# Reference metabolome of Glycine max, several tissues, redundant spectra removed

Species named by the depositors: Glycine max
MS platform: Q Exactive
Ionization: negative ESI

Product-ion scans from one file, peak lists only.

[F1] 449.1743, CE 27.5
61.9884   10000
78.9190   8579
281.2500   7778
152.9965   7539
59.0141   4980
78.9589   4951
146.1826   4871
325.0101   4390
132.1052   3870
82.9466   3799
86.0607   3479

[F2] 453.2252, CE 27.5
68.9958   10000
112.9856   7378
163.1131   380

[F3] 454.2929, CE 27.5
61.9884   10000

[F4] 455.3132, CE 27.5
61.9884   10000

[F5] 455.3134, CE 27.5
61.9884   10000

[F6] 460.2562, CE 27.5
61.9883   10000

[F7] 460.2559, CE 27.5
61.9884   10000

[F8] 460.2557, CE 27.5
61.9883   10000

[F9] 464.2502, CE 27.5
61.9883   10000
59.0138   230
78.9590   230
152.9958   210

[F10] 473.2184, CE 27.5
59.0139   10000

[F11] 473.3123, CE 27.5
279.2332   10000

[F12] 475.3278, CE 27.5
281.2487   10000

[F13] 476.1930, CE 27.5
61.9884   10000
59.0140   1780
60.0173   280
61.0182   250

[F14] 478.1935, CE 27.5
61.9883   10000

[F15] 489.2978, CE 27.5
61.9884   10000

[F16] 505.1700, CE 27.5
82.9542   10000
85.0295   380
59.0138   320
167.0350   280
111.0088   210
121.0296   210

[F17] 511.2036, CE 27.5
88.9881   10000
89.0245   1750
60.9932   1639

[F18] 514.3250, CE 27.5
61.9883   10000

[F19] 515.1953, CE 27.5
116.9286   10000
99.9258   1360

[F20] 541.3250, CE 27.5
88.9880   10000
60.9931   1740
89.0245   490

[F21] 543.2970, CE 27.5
59.0139   10000

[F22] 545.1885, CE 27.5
121.0295   10000
71.0138   1960
237.0407   1110
115.0037   870

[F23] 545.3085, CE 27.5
61.9883   10000
116.9289   250

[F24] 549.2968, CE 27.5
96.9601   10000

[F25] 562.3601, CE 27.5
61.9884   10000

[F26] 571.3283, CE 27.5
157.1234   10000
78.9591   1090
152.9959   1020
241.0115   200

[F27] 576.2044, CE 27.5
277.2174   10000
502.2947   3611
78.9590   2480
59.0139   1930
576.2040   840
196.8950   700
179.8922   480
115.9208   470
180.8999   360
116.9286   340
242.0800   300
152.9960   220

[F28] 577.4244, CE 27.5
277.2173   10000
577.4246   5068
278.2208   240

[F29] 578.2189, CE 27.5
78.9591   10000
578.2198   5132
196.8953   3469
115.9208   2830
179.8919   2310
180.8999   1960
116.9286   1700
96.9695   910
487.1794   850
470.1768   630
181.9077   340
236.9267   280
152.9958   250
99.9255   230
530.1979   200

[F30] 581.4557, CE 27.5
279.2330   10000
581.4559   4060
280.2361   260
